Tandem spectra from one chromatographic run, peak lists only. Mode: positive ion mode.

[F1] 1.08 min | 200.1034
abundant, 50-100%: 99.0427 / 109.0582 / 117.9346 / 128.9511 / 145.0700 / 158.9650 / 170.0180 / 181.0920 / 183.0596
less abundant, 10-50%: 96.0450 / 107.0490 / 131.0488 / 153.0894 / 170.9156

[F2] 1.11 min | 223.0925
abundant, 50-100%: 223.0931
low abundance, 0-10%: 113.9662 / 131.0022 / 133.1014 / 137.0394 / 146.0722 / 159.9719 / 177.0608 / 180.9275 / 196.0168 / 203.0663 / 205.0901 / 212.0102 / 213.0121

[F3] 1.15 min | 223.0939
abundant, 50-100%: 223.0955
low abundance, 0-10%: 123.0414 / 136.9311 / 155.9967 / 165.0858 / 185.9721 / 189.0778 / 193.0527 / 199.0979 / 199.1517 / 200.9715 / 205.0331 / 207.0825 / 216.0713

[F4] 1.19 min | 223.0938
abundant, 50-100%: 223.0948
low abundance, 0-10%: 120.9108 / 125.9671 / 129.9569 / 132.0828 / 137.0598 / 161.1068 / 178.1262 / 182.9870 / 187.0773 / 188.1090 / 205.0458 / 210.0584 / 219.9787

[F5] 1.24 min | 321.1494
abundant, 50-100%: 321.1506
less abundant, 10-50%: 266.0419 / 272.0491 / 303.1454 / 319.1095 / 319.1375
low abundance, 0-10%: 130.0491 / 147.1005 / 205.0538 / 237.0809 / 251.0432 / 259.1053 / 299.8658 / 303.1799

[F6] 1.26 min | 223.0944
abundant, 50-100%: 223.0955
low abundance, 0-10%: 84.9587 / 101.1061 / 141.9560 / 147.0217 / 170.9719 / 177.0912 / 182.0028 / 188.0284 / 205.0848 / 207.0593 / 207.1372 / 215.0129 / 215.0890

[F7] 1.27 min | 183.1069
abundant, 50-100%: 141.9567 / 159.9678
less abundant, 10-50%: 90.9480 / 97.9670 / 113.9623 / 123.0785 / 125.0601 / 165.0892
low abundance, 0-10%: 88.9308 / 99.0397 / 126.0621 / 137.0939 / 142.0164 / 177.9785

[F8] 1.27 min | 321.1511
abundant, 50-100%: 303.1402 / 321.1519
less abundant, 10-50%: 277.0114 / 319.1368
low abundance, 0-10%: 128.0402 / 211.0388 / 257.0583 / 257.0923 / 263.0776 / 277.0923 / 286.1075 / 290.1486 / 301.1906 / 303.0644

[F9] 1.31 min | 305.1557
abundant, 50-100%: 305.1572
less abundant, 10-50%: 283.9459
low abundance, 0-10%: 137.0567 / 139.0370 / 150.9605 / 184.1012 / 187.0145 / 187.0738 / 221.0604 / 226.0870 / 228.9053 / 231.0874 / 232.0523 / 269.1369

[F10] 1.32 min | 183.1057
abundant, 50-100%: 141.9574 / 159.9680
less abundant, 10-50%: 90.9474 / 113.9616 / 123.0819 / 125.0566 / 137.0972 / 165.0884 / 177.9790
low abundance, 0-10%: 97.9694 / 137.0568 / 141.0900 / 147.0778 / 165.0701

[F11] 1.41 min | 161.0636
abundant, 50-100%: 161.0639
less abundant, 10-50%: 141.0298 / 147.0498 / 148.0600
low abundance, 0-10%: 89.9326 / 113.9636 / 115.0410 / 121.0384 / 133.9586 / 140.0368 / 141.9564 / 142.9989 / 150.0193 / 157.0138

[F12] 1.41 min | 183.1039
abundant, 50-100%: 141.9581
less abundant, 10-50%: 100.9439 / 113.9632 / 125.0584 / 159.9679 / 165.0932 / 183.1010
low abundance, 0-10%: 90.9464 / 97.0634 / 99.0403 / 99.9486 / 113.0572 / 128.9364 / 137.0938

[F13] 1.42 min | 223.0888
abundant, 50-100%: 135.0458 / 139.0502 / 141.9490 / 148.0602 / 150.9733 / 153.0558 / 160.9038 / 167.1034 / 181.0901 / 197.1287 / 205.0577 / 207.1451 / 208.9899 / 211.0611

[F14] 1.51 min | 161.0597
abundant, 50-100%: 161.0624
less abundant, 10-50%: 100.9938 / 139.0520 / 140.0533 / 148.9629
low abundance, 0-10%: 89.0589 / 105.9599 / 117.0413 / 126.0405 / 129.0403 / 140.9483 / 148.0583 / 154.9842 / 159.0611

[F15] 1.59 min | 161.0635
abundant, 50-100%: 161.0648
less abundant, 10-50%: 148.0561
low abundance, 0-10%: 74.9762 / 90.9507 / 97.0974 / 101.0122 / 107.9466 / 113.0244 / 130.0245 / 130.9705 / 138.0446 / 141.9541 / 142.9843 / 143.0002

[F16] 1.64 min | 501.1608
abundant, 50-100%: 501.1581
low abundance, 0-10%: 101.0608 / 142.9420 / 165.0900 / 170.0490 / 181.0470 / 200.0320 / 225.0845 / 269.1446 / 335.0979 / 353.0271 / 378.9813 / 408.0090 / 499.1915

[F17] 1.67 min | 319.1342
abundant, 50-100%: 319.1367
less abundant, 10-50%: 183.0369 / 199.1440 / 246.0568 / 303.1441 / 317.1576
low abundance, 0-10%: 87.0546 / 168.0479 / 205.1128 / 261.1329 / 272.0551 / 281.0418 / 282.0439 / 299.0595

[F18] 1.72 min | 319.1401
abundant, 50-100%: 319.1358
low abundance, 0-10%: 146.0842 / 171.0256 / 187.0791 / 215.0348 / 228.9702 / 235.0333 / 241.0371 / 242.9952 / 248.8578 / 259.1165 / 261.1243 / 262.1294 / 303.1405

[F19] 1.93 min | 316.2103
abundant, 50-100%: 197.0810 / 209.0815 / 281.1011 / 316.2136
less abundant, 10-50%: 102.0893 / 167.0715 / 182.0558 / 194.0605 / 195.0647 / 197.0579 / 227.0892 / 251.0906 / 263.0892 / 299.1084

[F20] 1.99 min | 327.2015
abundant, 50-100%: 89.0579 / 133.0862 / 327.2021
less abundant, 10-50%: 177.1098 / 221.1412 / 239.1492 / 283.1735
low abundance, 0-10%: 87.0406 / 90.0645 / 99.0424 / 134.0891 / 268.0670 / 280.1673 / 325.1611

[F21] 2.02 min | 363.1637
abundant, 50-100%: 363.1605
less abundant, 10-50%: 305.1559
low abundance, 0-10%: 84.9706 / 95.0807 / 167.0710 / 207.0571 / 229.0450 / 233.0653 / 244.1011 / 259.1114 / 331.0486 / 345.1161 / 345.1670 / 347.1677

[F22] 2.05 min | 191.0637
abundant, 50-100%: 191.0627
less abundant, 10-50%: 89.0575 / 97.0514 / 135.0718 / 138.0297 / 147.0342 / 164.9825 / 169.0571 / 182.0635
low abundance, 0-10%: 114.9567 / 131.0458 / 134.0244 / 135.0163 / 145.0174

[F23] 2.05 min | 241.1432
abundant, 50-100%: 241.1405
less abundant, 10-50%: 198.1271
low abundance, 0-10%: 94.0566 / 108.0479 / 112.0771 / 113.0575 / 123.0790 / 132.1016 / 139.0278 / 149.0597 / 160.0420 / 180.1334 / 197.0772 / 213.0922

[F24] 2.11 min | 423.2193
abundant, 50-100%: 423.2212
less abundant, 10-50%: 241.1418
low abundance, 0-10%: 95.0494 / 207.1288 / 209.0732 / 228.1195 / 237.1093 / 251.0919 / 251.1208 / 265.1368 / 282.1214 / 331.0522 / 382.0838 / 421.1630

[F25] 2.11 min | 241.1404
abundant, 50-100%: 241.1417
low abundance, 0-10%: 95.0846 / 99.0432 / 109.0993 / 133.0673 / 149.0988 / 151.0745 / 152.1169 / 205.0957 / 205.1226 / 207.1203 / 223.1301 / 225.0382 / 229.0862

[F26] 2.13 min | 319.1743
abundant, 50-100%: 319.1734
low abundance, 0-10%: 193.1693 / 195.0624 / 204.0483 / 209.0873 / 209.1258 / 210.0424 / 210.0851 / 243.0539 / 249.0137 / 267.1573 / 283.1479 / 287.0463 / 317.1528

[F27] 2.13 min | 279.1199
abundant, 50-100%: 279.1212
low abundance, 0-10%: 144.9836 / 169.0900 / 176.0926 / 190.0436 / 196.0609 / 209.1132 / 223.0977 / 241.0114 / 244.0580 / 259.0242 / 260.1364 / 270.1903 / 271.1107

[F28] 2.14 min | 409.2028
abundant, 50-100%: 407.1880 / 409.2044
less abundant, 10-50%: 391.1894
low abundance, 0-10%: 129.1044 / 147.0900 / 218.0373 / 221.1048 / 223.0083 / 266.1841 / 291.9305 / 323.0504 / 333.1368 / 349.0899 / 406.1837

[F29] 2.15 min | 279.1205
abundant, 50-100%: 279.1211
low abundance, 0-10%: 123.0256 / 136.0634 / 143.1091 / 150.0633 / 162.0518 / 170.0820 / 173.0453 / 181.0883 / 189.0934 / 227.0915 / 233.0290 / 260.1484 / 263.0979

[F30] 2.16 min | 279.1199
abundant, 50-100%: 279.1196
low abundance, 0-10%: 89.0603 / 149.0262 / 152.0734 / 171.1374 / 177.1262 / 190.0923 / 201.0528 / 202.1462 / 211.0467 / 219.9461 / 244.0494 / 263.1661 / 270.1193

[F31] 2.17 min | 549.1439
abundant, 50-100%: 279.1196
less abundant, 10-50%: 280.1219 / 293.1335
low abundance, 0-10%: 101.0601 / 249.1164 / 257.1296 / 271.0301 / 281.1316 / 283.1521 / 292.1136 / 293.0218 / 293.1002 / 295.1518 / 296.1541

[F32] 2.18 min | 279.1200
abundant, 50-100%: 279.1209
low abundance, 0-10%: 112.9684 / 137.0670 / 159.0708 / 186.0215 / 216.0714 / 217.0513 / 220.8869 / 233.0694 / 234.9762 / 237.1554 / 243.1225 / 251.0885 / 277.0850

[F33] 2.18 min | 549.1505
abundant, 50-100%: 279.1198
less abundant, 10-50%: 280.1211 / 281.1338 / 295.1537
low abundance, 0-10%: 101.0755 / 171.0703 / 265.1397 / 275.1617 / 283.1495 / 291.1213 / 293.0938 / 293.1381 / 294.0235 / 532.1895

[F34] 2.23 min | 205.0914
abundant, 50-100%: 205.0912
less abundant, 10-50%: 161.0667 / 183.0795
low abundance, 0-10%: 100.0529 / 126.0505 / 139.0300 / 139.0523 / 141.0222 / 147.9682 / 148.0590 / 149.0981 / 163.0198 / 163.0804 / 174.0743

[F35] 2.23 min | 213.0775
abundant, 50-100%: 213.0767
less abundant, 10-50%: 116.9640 / 147.0377 / 191.0612 / 195.1294
low abundance, 0-10%: 86.0582 / 89.0586 / 108.0327 / 141.0441 / 161.0956 / 162.0418 / 179.0056 / 202.9922 / 207.0794

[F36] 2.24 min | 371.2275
abundant, 50-100%: 89.0586 / 133.0853 / 177.1113 / 371.2282
less abundant, 10-50%: 221.1374
low abundance, 0-10%: 134.0889 / 178.1187 / 239.1493 / 283.1779 / 327.2010 / 369.2038

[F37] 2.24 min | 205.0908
abundant, 50-100%: 205.0897
less abundant, 10-50%: 161.0666 / 183.0790
low abundance, 0-10%: 98.0580 / 117.0374 / 123.0796 / 139.0539 / 142.0136 / 143.9550 / 145.0164 / 163.0230 / 187.0120 / 189.0385 / 193.0610

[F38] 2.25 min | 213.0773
abundant, 50-100%: 213.0769
less abundant, 10-50%: 147.0387 / 191.0623 / 204.0639 / 205.0179
low abundance, 0-10%: 124.0270 / 125.0591 / 133.1030 / 138.0301 / 139.0276 / 143.0351 / 161.0723 / 193.0690 / 195.1012

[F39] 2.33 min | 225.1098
abundant, 50-100%: 225.1110
less abundant, 10-50%: 141.9610 / 178.0864
low abundance, 0-10%: 109.0984 / 119.0859 / 121.1013 / 125.0856 / 129.0534 / 137.0980 / 148.0719 / 156.0761 / 179.0816 / 207.1307 / 221.1548

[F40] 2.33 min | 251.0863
abundant, 50-100%: 115.0536 / 116.9811 / 121.0653 / 134.0631 / 143.0001 / 143.1105 / 144.0537 / 184.0759 / 191.0657 / 206.0659 / 206.0931 / 214.0207 / 234.1272 / 243.0889

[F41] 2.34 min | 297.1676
abundant, 50-100%: 297.1661
less abundant, 10-50%: 99.0394 / 279.1561
low abundance, 0-10%: 133.0448 / 133.1036 / 147.0442 / 156.0459 / 162.0558 / 190.1429 / 201.0057 / 205.0869 / 248.1582 / 272.0744 / 295.1129

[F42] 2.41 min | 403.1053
abundant, 50-100%: 247.0269 / 403.1055
less abundant, 10-50%: 211.0034 / 229.0128 / 265.0369 / 305.0345 / 385.0921
low abundance, 0-10%: 154.9791 / 161.1032 / 248.0296 / 249.0615 / 356.4381 / 401.1558 / 401.2096

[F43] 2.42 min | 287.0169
abundant, 50-100%: 156.0108
less abundant, 10-50%: 108.0433 / 157.0130 / 285.0208 / 287.0176
low abundance, 0-10%: 92.0485 / 158.0051 / 285.1356

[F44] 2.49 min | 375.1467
abundant, 50-100%: 375.1465
less abundant, 10-50%: 197.0263 / 215.0368 / 233.0462 / 373.1296
low abundance, 0-10%: 151.0196 / 213.0214 / 216.0391 / 231.0309 / 232.0303 / 234.0517 / 235.0813 / 251.0524 / 357.1497

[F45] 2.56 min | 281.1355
abundant, 50-100%: 281.1327
less abundant, 10-50%: 123.0387 / 137.0594 / 138.0233 / 197.0631 / 209.0869 / 248.1186 / 265.1434 / 279.1187
low abundance, 0-10%: 129.0563 / 149.0265 / 165.0959 / 183.0990 / 259.2079

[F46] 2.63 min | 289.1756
abundant, 50-100%: 289.1753
less abundant, 10-50%: 196.1348 / 214.1446
low abundance, 0-10%: 98.0946 / 99.0825 / 125.0955 / 155.9988 / 160.0459 / 168.9903 / 187.1501 / 234.1639 / 244.0904 / 253.1511 / 264.1029

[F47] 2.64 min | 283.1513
abundant, 50-100%: 123.0407 / 283.1528
less abundant, 10-50%: 99.0442 / 119.0831 / 124.0437 / 167.0693 / 225.1115 / 265.1464
low abundance, 0-10%: 80.0232 / 121.1038 / 243.0523 / 247.1304 / 248.1322 / 263.1368

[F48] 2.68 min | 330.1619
abundant, 50-100%: 330.1618
low abundance, 0-10%: 89.0595 / 91.0515 / 137.0599 / 154.9761 / 163.1076 / 181.1082 / 201.0386 / 205.0950 / 207.0653 / 216.0434 / 247.1295 / 277.0996 / 319.0996

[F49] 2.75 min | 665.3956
abundant, 50-100%: 133.0855 / 665.3967
less abundant, 10-50%: 89.0602 / 177.1113 / 189.1148 / 221.1350 / 277.1235 / 321.1884
low abundance, 0-10%: 145.0870 / 221.0706 / 249.1049 / 295.1315 / 299.0956 / 497.0421

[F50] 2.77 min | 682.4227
abundant, 50-100%: 665.3957 / 682.4269
less abundant, 10-50%: 89.0575 / 133.0864 / 177.1125 / 221.1333 / 267.1534 / 287.1399 / 317.0591 / 353.1416 / 437.1459 / 437.2127 / 666.4011 / 679.3714

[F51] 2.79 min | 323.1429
abundant, 50-100%: 323.1424
less abundant, 10-50%: 138.0319 / 147.0378 / 160.0452 / 179.0025 / 182.0587 / 203.0739 / 204.0742 / 226.0876 / 235.0912 / 248.0932 / 249.0369 / 321.1216 / 321.1512

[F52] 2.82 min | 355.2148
abundant, 50-100%: 89.0577
less abundant, 10-50%: 87.0425 / 90.0631 / 121.0375 / 133.0857 / 137.0567 / 145.0888 / 177.1114 / 221.1456 / 239.1438 / 319.1726 / 337.1729 / 340.1980 / 353.1953

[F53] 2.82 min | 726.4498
abundant, 50-100%: 726.4506
less abundant, 10-50%: 89.0585 / 133.0869 / 177.1127 / 221.1383 / 709.4220 / 710.4219
low abundance, 0-10%: 181.0462 / 189.1091 / 211.1733 / 322.1975 / 411.2329 / 711.4318 / 724.3651

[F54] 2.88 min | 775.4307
abundant, 50-100%: 775.4296
low abundance, 0-10%: 311.1249 / 754.4519 / 771.4777 / 772.4772

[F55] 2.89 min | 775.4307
abundant, 50-100%: 775.4291
low abundance, 0-10%: 239.1487 / 261.0414 / 282.1113 / 283.0611 / 326.1402 / 331.1439 / 443.1313 / 462.7134 / 585.2429 / 591.1589 / 754.4431 / 771.4737 / 773.4011

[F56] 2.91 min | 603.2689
abundant, 50-100%: 415.1640
less abundant, 10-50%: 227.0592 / 245.0697 / 263.0800 / 416.1672
low abundance, 0-10%: 209.0489 / 246.0739 / 417.1665

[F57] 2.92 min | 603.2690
abundant, 50-100%: 415.1640
less abundant, 10-50%: 227.0592 / 245.0694 / 263.0800 / 416.1667
low abundance, 0-10%: 209.0488 / 228.0625 / 246.0743 / 417.1659

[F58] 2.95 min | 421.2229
abundant, 50-100%: 421.2232
less abundant, 10-50%: 167.0697 / 205.0856 / 418.7153
low abundance, 0-10%: 133.0842 / 163.0697 / 173.0585 / 181.0875 / 190.0582 / 217.0860 / 401.1661 / 410.2242 / 419.1472 / 419.2156

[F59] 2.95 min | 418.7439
abundant, 50-100%: 89.0583 / 396.1960 / 410.2298
less abundant, 10-50%: 133.0833 / 145.0879 / 167.0675 / 205.0798 / 207.0451 / 233.0717 / 269.1140 / 277.1296 / 393.2087 / 401.1656 / 405.2104

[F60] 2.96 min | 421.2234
abundant, 50-100%: 421.2250
less abundant, 10-50%: 133.0848 / 205.0883 / 217.0848 / 419.2211
low abundance, 0-10%: 89.0584 / 123.0802 / 167.0660 / 173.0592 / 190.0645 / 225.0756 / 231.0972 / 323.1215 / 418.7114
